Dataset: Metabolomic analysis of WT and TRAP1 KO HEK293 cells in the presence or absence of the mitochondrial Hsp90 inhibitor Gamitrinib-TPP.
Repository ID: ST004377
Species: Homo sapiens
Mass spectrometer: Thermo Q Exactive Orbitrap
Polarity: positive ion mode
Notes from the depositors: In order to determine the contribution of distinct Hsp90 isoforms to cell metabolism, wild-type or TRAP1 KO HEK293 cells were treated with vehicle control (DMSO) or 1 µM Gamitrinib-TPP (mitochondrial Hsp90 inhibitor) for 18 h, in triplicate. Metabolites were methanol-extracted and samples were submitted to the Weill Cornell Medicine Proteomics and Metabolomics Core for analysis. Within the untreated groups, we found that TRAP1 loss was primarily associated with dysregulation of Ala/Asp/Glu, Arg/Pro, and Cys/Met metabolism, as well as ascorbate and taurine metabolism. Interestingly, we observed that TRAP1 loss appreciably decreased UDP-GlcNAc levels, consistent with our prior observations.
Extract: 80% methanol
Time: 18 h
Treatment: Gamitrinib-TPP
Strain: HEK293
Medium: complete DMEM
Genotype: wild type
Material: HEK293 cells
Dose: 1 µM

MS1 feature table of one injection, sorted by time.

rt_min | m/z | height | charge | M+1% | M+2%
18.93 | 135.102 | 5.6e4 | - | - | -
18.93 | 146.019 | 3.7e4 | - | - | -
18.93 | 258.022 | 3.5e4 | - | - | -
18.93 | 370.982 | 3.3e4 | - | - | -
18.93 | 202.056 | 2.1e4 | - | - | -
18.93 | 335.945 | 2.0e4 | - | - | -
18.93 | 226.988 | 1.8e4 | - | - | -
18.95 | 144.928 | 8.8e4 | - | - | -
18.95 | 327.008 | 5.0e4 | - | - | -
18.95 | 261.121 | 3.3e4 | - | - | -
18.95 | 346.881 | 2.8e4 | - | - | -
18.95 | 210.957 | 2.6e4 | - | - | -
18.95 | 281.968 | 2.0e4 | - | - | -
18.95 | 331.002 | 1.8e4 | - | - | -
18.95 | 193.095 | 1.8e4 | - | - | -
18.95 | 234.918 | 1.6e4 | - | - | -
18.95 | 394.301 | 1.5e4 | - | - | -
18.95 | 169.086 | 1.5e4 | - | - | -
20.76 | 147.076 | 7.8e4 | - | - | -
20.76 | 175.119 | 5.9e4 | - | - | -
20.76 | 81.045 | 2.9e4 | - | - | -
20.79 | 347.954 | 1.6e4 | - | - | -
20.81 | 158.154 | 1.7e5 | 1 | 9 | -
20.81 | 223.064 | 7.5e4 | 1 | 2 | 10
20.81 | 297.082 | 7.2e4 | - | - | -
20.81 | 156.077 | 3.5e4 | - | - | -
20.81 | 179.093 | 3.4e4 | - | - | -
20.81 | 178.109 | 2.1e4 | - | - | -
20.81 | 147.113 | 2.0e4 | - | - | -
20.81 | 161.082 | 1.7e4 | - | - | -
20.81 | 171.149 | 1.6e4 | - | - | -
20.81 | 197.165 | 1.5e4 | - | - | -
20.83 | 114.091 | 2.6e5 | 1 | 5 | -
20.83 | 84.081 | 2.5e5 | 1 | 5 | -
20.83 | 98.071 | 2.5e5 | - | - | -
20.83 | 114.073 | 2.4e5 | - | - | -
20.83 | 101.096 | 1.3e5 | - | - | -
20.83 | 85.076 | 8.5e4 | - | - | -
20.83 | 145.097 | 8.0e4 | - | - | -
20.83 | 130.050 | 7.6e4 | - | - | -
20.83 | 87.092 | 6.1e4 | - | - | -
20.83 | 87.080 | 5.9e4 | - | - | -
20.83 | 129.127 | 5.2e4 | - | - | -
20.83 | 71.086 | 4.9e4 | - | - | -
20.83 | 130.159 | 4.8e4 | - | - | -
20.83 | 98.096 | 4.5e4 | - | - | -
20.83 | 118.050 | 4.2e4 | - | - | -
20.83 | 123.079 | 3.9e4 | - | - | -
20.83 | 163.133 | 3.7e4 | - | - | -
20.83 | 101.071 | 3.4e4 | - | - | -
20.83 | 133.061 | 3.3e4 | - | - | -
20.83 | 74.096 | 3.1e4 | - | - | -
20.83 | 100.063 | 3.0e4 | - | - | -
20.83 | 99.055 | 2.9e4 | - | - | -
20.83 | 104.034 | 2.6e4 | - | - | -
20.83 | 75.055 | 2.5e4 | - | - | -
20.83 | 102.091 | 2.5e4 | - | - | -
20.83 | 173.006 | 2.4e4 | - | - | -
20.83 | 140.032 | 2.4e4 | - | - | -
20.83 | 137.082 | 2.3e4 | - | - | -
20.83 | 116.071 | 2.2e4 | - | - | -
20.83 | 168.050 | 2.1e4 | - | - | -
20.83 | 128.118 | 2.1e4 | - | - | -
20.83 | 149.082 | 2.0e4 | - | - | -
20.83 | 112.112 | 2.0e4 | - | - | -
20.83 | 126.103 | 2.0e4 | - | - | -
20.83 | 126.016 | 2.0e4 | - | - | -
20.83 | 99.079 | 1.9e4 | - | - | -
20.83 | 117.066 | 1.8e4 | - | - | -
20.83 | 151.024 | 1.7e4 | - | - | -
20.83 | 215.158 | 1.7e4 | - | - | -
20.83 | 134.045 | 1.6e4 | - | - | -
20.83 | 74.060 | 1.6e4 | - | - | -
20.83 | 184.073 | 1.6e4 | - | - | -
20.83 | 76.039 | 1.6e4 | - | - | -
20.83 | 128.071 | 1.6e4 | - | - | -
20.83 | 120.066 | 1.5e4 | - | - | -
20.83 | 130.086 | 1.5e4 | - | - | -
20.83 | 86.060 | 1.5e4 | - | - | -
20.83 | 229.227 | 1.5e4 | - | - | -
20.92 | 176.962 | 1.6e4 | - | - | -
20.95 | 371.316 | 2.1e5 | 1 | 25 | 3
20.95 | 140.002 | 1.5e5 | - | - | -
20.95 | 388.342 | 1.4e5 | 1 | 23 | -
20.95 | 142.948 | 1.3e5 | - | - | -
20.95 | 136.062 | 1.1e5 | - | - | -
20.95 | 130.050 | 9.8e4 | - | - | -
20.95 | 147.076 | 9.5e4 | - | - | -
20.95 | 347.954 | 8.6e4 | - | - | -
20.95 | 175.119 | 7.2e4 | - | - | -
20.95 | 269.976 | 6.7e4 | - | - | -
20.95 | 158.013 | 6.4e4 | - | - | -
20.95 | 148.060 | 5.9e4 | - | - | -
20.95 | 118.086 | 4.5e4 | - | - | -
20.95 | 156.077 | 4.5e4 | - | - | -
20.95 | 425.931 | 4.2e4 | - | - | -
20.95 | 130.159 | 4.1e4 | - | - | -
20.95 | 391.284 | 3.7e4 | - | - | -
20.95 | 247.094 | 3.5e4 | - | - | -
20.95 | 147.113 | 3.0e4 | - | - | -
20.95 | 128.954 | 2.8e4 | - | - | -
20.95 | 352.909 | 2.7e4 | - | - | -
20.95 | 171.113 | 2.6e4 | - | - | -
20.95 | 274.932 | 2.6e4 | - | - | -
20.95 | 167.048 | 2.4e4 | - | - | -
20.95 | 132.077 | 2.0e4 | - | - | -
20.95 | 200.023 | 2.0e4 | - | - | -
20.95 | 327.008 | 1.9e4 | - | - | -
20.95 | 329.005 | 1.9e4 | - | - | -
20.95 | 123.055 | 1.8e4 | - | - | -
20.95 | 143.036 | 1.6e4 | - | - | -
20.95 | 202.056 | 1.5e4 | - | - | -
21.04 | 165.051 | 1.4e5 | 1 | 4 | 14
21.04 | 130.050 | 1.3e5 | - | - | -
21.04 | 136.062 | 9.9e4 | 1 | 7 | -
21.04 | 140.002 | 7.8e4 | - | - | -
21.04 | 347.954 | 7.6e4 | - | - | -
21.04 | 142.035 | 7.1e4 | - | - | -
21.04 | 158.013 | 7.0e4 | - | - | -
21.04 | 269.976 | 7.0e4 | - | - | -
21.04 | 181.028 | 6.8e4 | - | - | -
21.04 | 84.081 | 5.9e4 | - | - | -
21.04 | 130.159 | 5.1e4 | - | - | -
21.04 | 176.962 | 3.2e4 | - | - | -
21.04 | 202.056 | 2.2e4 | - | - | -
21.04 | 407.920 | 2.0e4 | - | - | -
21.04 | 160.046 | 1.9e4 | - | - | -
21.04 | 123.055 | 1.9e4 | - | - | -
21.04 | 329.943 | 1.6e4 | - | - | -
21.04 | 199.001 | 1.6e4 | - | - | -
21.04 | 203.007 | 1.6e4 | - | - | -
21.06 | 83.060 | 3.4e4 | - | - | -
21.06 | 225.072 | 1.5e4 | - | - | -
21.08 | 114.091 | 2.1e5 | - | - | -
21.08 | 102.055 | 1.4e5 | - | - | -
21.08 | 98.071 | 1.3e5 | - | - | -
21.08 | 118.086 | 7.3e4 | - | - | -
21.08 | 114.073 | 6.4e4 | - | - | -
21.08 | 85.076 | 5.6e4 | - | - | -
21.08 | 104.071 | 4.7e4 | - | - | -
21.08 | 74.096 | 3.9e4 | - | - | -
21.08 | 101.096 | 3.2e4 | - | - | -
21.08 | 81.045 | 3.1e4 | - | - | -
21.08 | 107.967 | 2.9e4 | - | - | -
21.08 | 76.039 | 2.6e4 | - | - | -
21.08 | 199.039 | 2.6e4 | - | - | -
21.08 | 104.992 | 2.6e4 | - | - | -
21.08 | 84.044 | 2.5e4 | - | - | -
21.08 | 87.092 | 2.2e4 | - | - | -
21.08 | 118.050 | 2.2e4 | - | - | -
21.08 | 87.080 | 1.9e4 | - | - | -
21.08 | 120.066 | 1.9e4 | - | - | -
21.08 | 99.055 | 1.9e4 | - | - | -
21.08 | 74.060 | 1.8e4 | - | - | -
21.08 | 101.071 | 1.8e4 | - | - | -
21.08 | 102.091 | 1.7e4 | - | - | -
21.08 | 103.087 | 1.7e4 | - | - | -
21.08 | 117.066 | 1.5e4 | - | - | -
21.08 | 75.055 | 1.5e4 | - | - | -
21.08 | 71.086 | 1.5e4 | - | - | -
21.08 | 116.071 | 1.4e4 | - | - | -
21.13 | 142.948 | 1.6e5 | - | - | -
21.13 | 140.002 | 5.6e4 | - | - | -
21.15 | 124.087 | 2.4e5 | - | - | -
21.15 | 147.076 | 1.1e5 | - | - | -
21.15 | 151.024 | 1.7e4 | - | - | -
21.15 | 128.118 | 1.7e4 | - | - | -
21.15 | 173.006 | 1.5e4 | - | - | -
21.15 | 140.032 | 1.4e4 | - | - | -
21.22 | 104.071 | 1.7e4 | - | - | -
21.29 | 130.159 | 5.1e4 | - | - | -
21.29 | 220.925 | 1.5e4 | - | - | -
21.31 | 327.008 | 2.4e4 | 1 | 11 | 101
21.31 | 240.925 | 1.8e4 | - | - | -
21.34 | 313.983 | 1.5e4 | - | - | -
21.36 | 142.948 | 1.8e5 | - | - | -
21.36 | 164.930 | 3.8e4 | - | - | -
21.36 | 128.954 | 3.8e4 | - | - | -
21.36 | 274.932 | 3.2e4 | - | - | -
21.36 | 176.962 | 2.6e4 | - | - | -
21.36 | 352.909 | 2.5e4 | - | - | -
21.36 | 262.907 | 2.4e4 | - | - | -
21.36 | 318.939 | 1.9e4 | - | - | -
21.36 | 198.944 | 1.8e4 | - | - | -
21.36 | 223.075 | 1.6e4 | - | - | -
21.36 | 234.077 | 1.5e4 | - | - | -
21.43 | 172.072 | 2.5e5 | - | - | -
21.43 | 142.050 | 2.3e5 | - | - | -
21.43 | 156.102 | 1.7e5 | - | - | -
21.43 | 210.061 | 1.5e5 | - | - | -
21.43 | 137.071 | 1.0e5 | - | - | -
21.43 | 165.051 | 9.8e4 | - | - | -
21.43 | 184.072 | 8.4e4 | - | - | -
21.43 | 169.133 | 8.0e4 | - | - | -
21.45 | 176.118 | 2.7e5 | - | - | -
21.45 | 136.125 | 1.9e5 | - | - | -
21.45 | 169.085 | 1.2e5 | - | - | -
21.47 | 225.043 | 2.2e5 | - | - | -
21.47 | 103.075 | 2.2e5 | - | - | -
21.47 | 248.059 | 1.4e5 | - | - | -
